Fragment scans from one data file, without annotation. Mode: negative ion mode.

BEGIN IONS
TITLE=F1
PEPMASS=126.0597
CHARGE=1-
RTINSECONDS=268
53.0419 10
82.0701 53
83.0957 10
126.0593 999
END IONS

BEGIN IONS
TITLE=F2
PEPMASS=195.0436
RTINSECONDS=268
78.9577 305
88.0137 224
88.0474 246
89.0203 414
96.9681 999
112.0137 296
113.0207 637
114.0259 435
160.8410 164
181.0004 346
END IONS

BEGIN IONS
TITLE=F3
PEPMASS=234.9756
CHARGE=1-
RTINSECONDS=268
59.0127 221
90.0333 331
122.0055 45
149.9999 999
151.0051 50
174.9953 820
175.9990 53
END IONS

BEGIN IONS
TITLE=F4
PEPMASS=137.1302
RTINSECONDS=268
66.0337 29
78.9579 77
93.0339 410
94.0281 30
94.0369 23
99.9248 24
108.0208 261
109.0280 24
137.1303 999
END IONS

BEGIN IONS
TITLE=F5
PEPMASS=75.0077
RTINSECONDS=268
57.9925 5
72.9918 51
75.0075 999
END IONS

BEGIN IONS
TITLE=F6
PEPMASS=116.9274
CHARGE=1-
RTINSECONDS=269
99.9247 154
100.9253 9
116.9269 999
END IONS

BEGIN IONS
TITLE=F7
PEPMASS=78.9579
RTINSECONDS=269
78.9577 999
END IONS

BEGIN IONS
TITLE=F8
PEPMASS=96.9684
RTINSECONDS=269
78.9577 999
96.9681 201
END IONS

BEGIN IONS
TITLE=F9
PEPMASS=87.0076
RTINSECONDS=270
59.0127 55
66.9140 17
87.0074 999
END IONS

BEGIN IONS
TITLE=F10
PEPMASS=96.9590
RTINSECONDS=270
78.9577 999
96.9589 237
END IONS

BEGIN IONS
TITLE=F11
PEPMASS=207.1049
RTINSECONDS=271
59.0127 798
120.9976 107
125.0531 56
126.0592 999
148.9932 460
164.8950 48
END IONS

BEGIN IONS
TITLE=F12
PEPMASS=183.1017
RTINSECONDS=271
68.9945 595
112.9847 999
END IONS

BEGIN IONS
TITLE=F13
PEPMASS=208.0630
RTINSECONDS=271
59.0127 396
96.9681 50
120.9977 97
126.0592 999
127.0633 49
148.9932 358
150.0005 72
END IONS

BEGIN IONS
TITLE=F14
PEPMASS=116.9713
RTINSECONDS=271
99.9247 999
100.9251 51
END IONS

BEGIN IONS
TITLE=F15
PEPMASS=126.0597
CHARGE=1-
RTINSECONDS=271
59.7644 10
77.3206 12
82.0701 60
82.7940 10
126.0593 999
END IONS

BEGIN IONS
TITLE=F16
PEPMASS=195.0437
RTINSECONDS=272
78.9577 321
88.0137 200
88.0473 238
89.0203 403
96.9589 183
96.9681 999
112.0137 273
113.0195 630
114.0259 411
160.8412 179
END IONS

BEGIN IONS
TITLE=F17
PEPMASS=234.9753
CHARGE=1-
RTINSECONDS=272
59.0127 520
90.0333 334
122.0056 45
149.9999 999
151.0052 47
174.9953 906
175.9990 53
END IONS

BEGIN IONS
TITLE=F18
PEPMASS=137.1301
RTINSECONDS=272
93.0338 122
108.0207 999
137.1304 299
END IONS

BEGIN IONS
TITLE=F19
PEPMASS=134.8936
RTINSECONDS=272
92.0238 761
107.0356 87
107.0484 47
134.8927 999
END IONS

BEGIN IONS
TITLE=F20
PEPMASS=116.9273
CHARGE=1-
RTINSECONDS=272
99.9247 152
100.9254 9
116.9269 999
END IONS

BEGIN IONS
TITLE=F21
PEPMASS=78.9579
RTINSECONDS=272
78.9180 5
78.9577 999
END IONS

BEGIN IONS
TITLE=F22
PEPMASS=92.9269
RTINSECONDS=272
53.9512 11
59.0128 55
65.0134 60
74.9894 19
92.9269 999
END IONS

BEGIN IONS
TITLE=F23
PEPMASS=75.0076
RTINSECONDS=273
72.9918 50
75.0075 999
END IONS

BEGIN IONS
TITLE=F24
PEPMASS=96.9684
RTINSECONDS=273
78.9577 999
96.9681 209
END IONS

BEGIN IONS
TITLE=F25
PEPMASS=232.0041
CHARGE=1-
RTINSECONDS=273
59.0127 291
150.0001 999
151.0034 47
END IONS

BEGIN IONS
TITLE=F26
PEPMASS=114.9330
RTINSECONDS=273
59.0127 29
68.9945 12
69.9982 7
71.0125 6
71.0492 63
97.0284 11
97.9306 135
114.9331 999
END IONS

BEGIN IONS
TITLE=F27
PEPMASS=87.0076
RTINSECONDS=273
54.9541 16
59.0127 47
87.0074 999
END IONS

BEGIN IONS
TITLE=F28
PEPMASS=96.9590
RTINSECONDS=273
78.9577 999
96.9589 222
END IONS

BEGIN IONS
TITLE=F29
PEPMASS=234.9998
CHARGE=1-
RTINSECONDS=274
59.0127 785
90.0333 310
122.0055 41
149.9999 999
151.0052 54
151.9953 45
174.9952 804
175.9991 44
207.9524 41
235.0008 138
END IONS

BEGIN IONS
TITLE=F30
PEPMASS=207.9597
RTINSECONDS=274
59.0126 215
78.9576 41
96.9680 65
126.0592 832
148.9933 128
150.0000 999
151.0052 49
END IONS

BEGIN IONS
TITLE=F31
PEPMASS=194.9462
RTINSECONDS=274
78.9577 369
88.0137 243
88.0473 250
89.0203 424
89.0538 107
96.9681 999
112.0136 308
113.0207 681
114.0258 459
160.8409 205
END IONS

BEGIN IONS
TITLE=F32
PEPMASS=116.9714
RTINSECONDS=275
99.9248 999
100.9253 55
END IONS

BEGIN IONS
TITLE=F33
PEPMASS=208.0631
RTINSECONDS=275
59.0127 217
78.9577 47
89.0231 40
96.9681 86
126.0594 800
148.9935 95
150.0002 999
151.0035 55
END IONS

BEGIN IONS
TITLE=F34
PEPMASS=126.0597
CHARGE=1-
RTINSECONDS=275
67.3018 16
79.8334 13
82.0700 72
83.7443 12
88.7496 14
126.0593 999
END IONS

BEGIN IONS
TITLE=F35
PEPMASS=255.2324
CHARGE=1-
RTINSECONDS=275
78.9578 14
194.9395 6
196.8929 8
211.1348 7
219.8456 6
255.2321 999
END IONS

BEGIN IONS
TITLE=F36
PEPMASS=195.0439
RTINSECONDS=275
78.9578 346
88.0138 237
88.0475 244
89.0204 414
96.9682 999
112.0138 309
113.0196 690
114.0260 451
160.8413 217
195.0432 205
END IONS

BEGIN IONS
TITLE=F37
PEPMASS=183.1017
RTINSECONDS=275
68.9944 589
112.9847 999
END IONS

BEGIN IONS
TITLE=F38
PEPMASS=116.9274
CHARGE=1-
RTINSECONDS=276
99.9248 148
100.9253 9
116.9270 999
END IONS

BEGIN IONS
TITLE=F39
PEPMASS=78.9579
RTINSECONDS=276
78.9577 999
END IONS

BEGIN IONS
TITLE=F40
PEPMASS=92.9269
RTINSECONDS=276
59.0128 60
65.0134 34
66.0337 15
74.9894 15
92.9269 999
END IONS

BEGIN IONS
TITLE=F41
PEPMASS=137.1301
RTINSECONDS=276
93.0337 88
108.0206 999
137.1303 180
END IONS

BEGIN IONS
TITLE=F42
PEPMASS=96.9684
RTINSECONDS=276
78.9577 999
96.9681 198
END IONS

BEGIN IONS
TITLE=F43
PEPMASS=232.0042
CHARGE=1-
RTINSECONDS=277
59.0127 424
150.0002 999
151.0035 51
END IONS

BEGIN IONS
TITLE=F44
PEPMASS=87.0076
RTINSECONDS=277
57.0659 16
59.0127 40
87.0074 999
END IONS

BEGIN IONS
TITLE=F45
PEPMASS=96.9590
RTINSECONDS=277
78.9577 999
96.9589 214
END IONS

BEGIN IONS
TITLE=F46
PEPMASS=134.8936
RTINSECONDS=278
92.0246 724
107.0355 87
107.0483 48
134.8942 999
END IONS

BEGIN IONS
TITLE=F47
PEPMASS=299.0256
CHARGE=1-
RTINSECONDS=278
59.0128 57
78.9578 50
149.0092 78
150.0000 70
266.9634 188
282.9962 999
283.9954 144
299.0244 84
END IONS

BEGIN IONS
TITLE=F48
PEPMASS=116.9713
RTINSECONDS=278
99.9249 999
100.9244 47
END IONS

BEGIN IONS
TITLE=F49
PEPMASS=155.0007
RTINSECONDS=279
59.0127 553
78.9577 406
96.9681 999
111.0804 243
136.9166 126
END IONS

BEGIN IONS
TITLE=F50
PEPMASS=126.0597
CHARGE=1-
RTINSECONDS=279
74.8947 12
82.0701 29
83.0494 11
126.0593 999
END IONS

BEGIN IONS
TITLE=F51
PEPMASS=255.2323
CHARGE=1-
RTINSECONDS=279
78.9579 14
119.0486 10
135.0072 6
194.9381 6
196.8932 8
219.8456 8
255.2321 999
END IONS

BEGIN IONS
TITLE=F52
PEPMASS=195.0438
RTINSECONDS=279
78.9577 323
88.0137 210
88.0474 245
89.0203 417
96.9681 999
112.0136 294
113.0195 660
114.0258 435
160.8409 210
195.0461 169
END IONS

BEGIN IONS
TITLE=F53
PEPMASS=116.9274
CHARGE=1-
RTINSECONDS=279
99.9248 144
100.9244 9
116.9271 999
END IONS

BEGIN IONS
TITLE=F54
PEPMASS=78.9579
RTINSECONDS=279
78.9577 999
END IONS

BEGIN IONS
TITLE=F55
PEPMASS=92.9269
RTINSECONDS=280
59.0127 49
65.0134 63
74.9894 20
76.8983 10
92.9269 999
END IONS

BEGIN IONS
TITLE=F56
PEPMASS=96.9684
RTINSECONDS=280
78.9577 999
96.9681 196
END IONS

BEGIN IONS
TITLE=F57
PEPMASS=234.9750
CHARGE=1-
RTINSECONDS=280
59.0127 999
80.9640 44
90.0333 65
149.9999 200
174.9953 176
207.9525 47
END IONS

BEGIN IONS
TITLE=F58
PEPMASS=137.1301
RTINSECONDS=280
78.9575 51
91.0413 80
93.0336 602
108.0206 999
137.1302 884
END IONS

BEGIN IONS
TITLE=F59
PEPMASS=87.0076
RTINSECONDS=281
57.0979 16
59.0127 53
60.6932 15
63.4323 17
87.0074 999
END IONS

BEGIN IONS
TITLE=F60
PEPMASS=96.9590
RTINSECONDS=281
78.9577 999
96.9589 279
END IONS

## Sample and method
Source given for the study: Rattus norvegicus
Acquired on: Thermo Q Exactive HF-X Orbitrap
Method: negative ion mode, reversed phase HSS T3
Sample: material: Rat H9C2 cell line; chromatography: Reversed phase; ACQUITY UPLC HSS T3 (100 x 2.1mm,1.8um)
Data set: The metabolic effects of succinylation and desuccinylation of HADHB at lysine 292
